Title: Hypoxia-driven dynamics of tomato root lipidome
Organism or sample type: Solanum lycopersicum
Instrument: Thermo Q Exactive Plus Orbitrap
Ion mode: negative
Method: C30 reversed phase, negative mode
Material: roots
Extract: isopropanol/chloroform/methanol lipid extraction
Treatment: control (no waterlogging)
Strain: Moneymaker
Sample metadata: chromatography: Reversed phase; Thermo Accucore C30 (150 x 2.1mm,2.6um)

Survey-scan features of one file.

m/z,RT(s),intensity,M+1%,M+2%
234.9235,1638,7.7e4,-,-
295.9505,1638,6.9e4,-,-
348.8856,1638,6.7e4,-,-
711.6661,1639,4.3e5,53,14
114.9884,1639,1.4e5,-,-
241.8562,1639,1.0e5,-,-
243.8533,1639,7.8e4,-,-
268.8755,1639,7.4e4,-,-
112.9802,1640,2.4e5,-,-
113.9875,1643,6.3e5,-,-
943.7606,1645,4.4e5,62,20
158.9896,1648,9.5e4,-,-
957.7762,1649,4.2e5,70,20
113.9248,1652,2.7e5,-,-
112.9803,1653,2.2e5,-,-
113.0216,1653,8.2e4,-,-
969.7761,1654,4.7e5,74,30
112.9445,1654,1.6e5,-,-
113.0238,1658,1.8e5,-,-
113.9875,1660,6.4e5,-,-
112.9451,1660,2.2e5,-,-
112.9806,1660,2.2e5,-,-
158.9897,1660,1.2e5,-,-
280.8982,1663,6.7e5,13,-
113.9248,1663,3.0e5,-,-
983.7921,1663,1.8e5,67,28
103.0386,1663,1.7e5,-,-
340.9401,1663,8.8e4,-,-
165.8363,1663,7.8e4,-,-
138.0184,1664,1.7e5,10,-
971.7919,1667,5.6e5,62,18
113.0226,1669,2.4e5,-,-
112.9799,1672,2.1e5,-,-
984.7950,1672,1.0e5,-,-
134.9204,1672,6.9e4,-,-
117.9350,1673,5.7e5,-,-
739.6974,1673,3.5e5,49,-
146.9205,1676,1.3e5,-,-
146.9265,1676,7.2e4,-,-
997.8076,1679,1.2e5,92,-
149.9357,1681,2.4e5,-,-
112.9456,1685,2.2e5,-,-
114.9884,1685,1.7e5,-,-
985.8073,1685,9.1e4,68,-
134.9205,1685,7.0e4,-,-
278.9038,1687,7.0e4,-,-
753.7129,1688,3.5e5,44,15
149.9356,1691,2.2e5,-,-
113.0229,1693,2.3e5,-,-
293.0491,1694,1.1e5,-,-
188.8870,1694,8.0e4,-,-
292.9559,1694,7.1e4,-,-
116.9196,1699,6.4e5,-,-
113.9875,1701,6.3e5,-,-
112.9804,1701,2.2e5,-,-
767.7288,1702,1.1e5,-,-
117.9177,1704,2.2e5,-,-
117.9349,1707,6.1e5,-,-
210.9158,1709,2.4e5,-,-
116.9195,1711,6.6e5,-,-
334.8547,1712,2.0e5,-,-
130.9277,1712,1.3e5,-,-
335.8560,1712,1.3e5,-,-
338.8577,1712,1.2e5,-,-
113.0230,1715,2.4e5,-,-
118.9228,1717,3.7e5,-,-
112.9804,1717,2.2e5,-,-
348.8857,1717,1.8e5,-,-
332.8548,1717,1.1e5,-,-
157.0496,1717,8.0e4,-,-
185.0810,1717,6.8e4,-,-
214.9086,1719,1.5e5,-,-
241.8562,1720,3.4e5,-,-
243.9528,1720,2.5e5,-,-
190.8585,1720,2.3e5,-,-
192.8558,1720,1.6e5,-,-
268.8756,1720,1.1e5,-,-
296.8930,1720,9.4e4,-,-
156.8937,1720,7.7e4,-,-
170.8323,1722,1.8e5,-,-
112.9461,1725,1.8e5,-,-
246.8523,1726,9.1e4,-,-
317.0057,1728,2.7e5,-,-
795.7593,1728,8.8e4,-,-
163.8392,1729,2.3e5,-,-
146.9647,1729,2.2e5,-,-
165.8363,1729,2.2e5,-,-
243.8533,1729,2.0e5,-,-
234.9236,1729,2.0e5,-,-
154.9725,1729,1.7e5,-,-
168.8352,1729,1.5e5,-,-
195.0243,1729,1.3e5,-,-
172.8290,1729,1.2e5,-,-
144.0266,1729,1.1e5,-,-
281.8981,1729,8.9e4,-,-
270.8695,1729,8.6e4,-,-
160.8915,1729,7.5e4,-,-
228.9054,1731,5.9e5,-,-
213.9101,1731,4.9e5,-,-
248.8492,1731,1.1e5,-,-
302.9537,1731,9.0e4,-,-
117.9350,1733,5.5e5,-,-
336.8556,1733,2.5e5,-,-
113.0233,1733,2.4e5,-,-
396.8910,1733,6.7e4,-,-
112.9802,1737,2.3e5,-,-
103.0386,1737,1.6e5,-,-
132.8990,1739,6.7e4,-,-
112.9450,1743,2.1e5,-,-
333.8559,1746,1.7e5,-,-
215.0093,1746,8.1e4,-,-
319.8726,1747,2.7e5,-,-
112.9804,1747,2.2e5,-,-
122.0233,1747,7.2e4,-,-
138.0184,1748,1.8e5,-,-
397.8887,1752,9.2e4,-,-
321.8697,1753,9.3e4,-,-
113.0228,1759,2.4e5,-,-
112.9803,1761,2.3e5,-,-
455.8476,1762,6.8e4,-,-
330.8569,1764,1.5e5,-,-
112.9457,1765,2.1e5,-,-
150.8885,1772,1.1e5,-,-
113.0238,1775,1.9e5,-,-
113.0233,1782,2.2e5,-,-
112.9805,1784,2.2e5,-,-
113.0226,1790,2.2e5,-,-
103.0386,1790,1.9e5,-,-
113.0232,1797,2.2e5,-,-
212.8455,1803,9.0e4,-,-
113.0240,1813,1.7e5,-,-
214.8459,1814,2.9e5,-,-
113.9875,1816,6.6e5,-,-
112.9450,1817,1.9e5,-,-
103.0386,1817,1.9e5,-,-
137.0232,1817,1.1e5,-,-
206.8502,1820,5.3e5,-,-
210.8484,1821,5.9e5,-,-
214.8510,1821,3.6e5,-,-
211.8502,1821,2.9e5,-,-
216.8481,1821,1.4e5,-,-
174.8601,1821,1.3e5,-,-
177.8592,1821,1.3e5,-,-
211.8457,1821,9.0e4,-,-
213.8466,1822,1.3e5,-,-
175.9804,1824,7.7e4,-,-
209.8493,1825,6.4e5,-,-
181.8367,1825,1.0e5,-,-
179.8396,1827,1.2e5,-,-
180.8587,1828,1.8e5,-,-
208.8482,1829,4.6e5,-,-
112.9800,1829,2.4e5,-,-
112.9450,1829,2.1e5,-,-
178.8582,1829,1.4e5,-,-
176.8582,1829,1.0e5,-,-
179.8595,1829,7.0e4,-,-
112.9808,1831,2.2e5,-,-
113.0235,1832,2.3e5,-,-
145.0495,1836,2.2e5,-,-
201.8014,1836,1.4e5,-,-
193.8149,1836,8.4e4,-,-
113.0226,1839,2.3e5,-,-
137.0344,1841,7.9e4,-,-
113.9875,1842,6.7e5,-,-
299.9192,1842,2.2e5,-,-
367.9065,1842,9.5e4,-,-
182.8606,1842,7.8e4,-,-
199.8044,1844,6.5e5,-,-
165.0183,1850,7.8e4,-,-
241.7577,1850,6.9e4,-,-
138.0185,1851,2.0e5,-,-
275.8242,1851,1.3e5,-,-
321.8142,1851,1.2e5,-,-
112.9455,1853,2.1e5,-,-
113.0221,1854,1.5e5,-,-
112.9802,1855,2.2e5,-,-
113.0234,1859,2.4e5,-,-
319.8172,1862,1.2e5,-,-
134.8934,1865,6.4e5,-,-
112.9808,1865,2.0e5,-,-
232.9863,1865,1.3e5,-,-
100.9447,1865,1.2e5,-,-
112.9803,1882,2.4e5,-,-
112.9804,1884,2.3e5,-,-
273.8273,1888,1.3e5,-,-
113.0228,1895,2.6e5,-,-
112.9801,1895,2.5e5,-,-
286.8654,1897,1.8e5,-,-
290.8657,1898,4.3e5,-,-
288.8649,1898,3.1e5,-,-
284.8671,1898,3.0e5,-,-
212.8454,1901,6.7e4,-,-
113.0237,1905,1.8e5,-,-
119.1064,1905,1.1e5,-,-
112.9804,1910,2.5e5,-,-
112.9459,1910,2.1e5,-,-
103.0386,1912,1.9e5,-,-
300.0677,1912,1.2e5,-,-
112.9452,1914,2.2e5,-,-
150.8885,1914,9.5e4,-,-
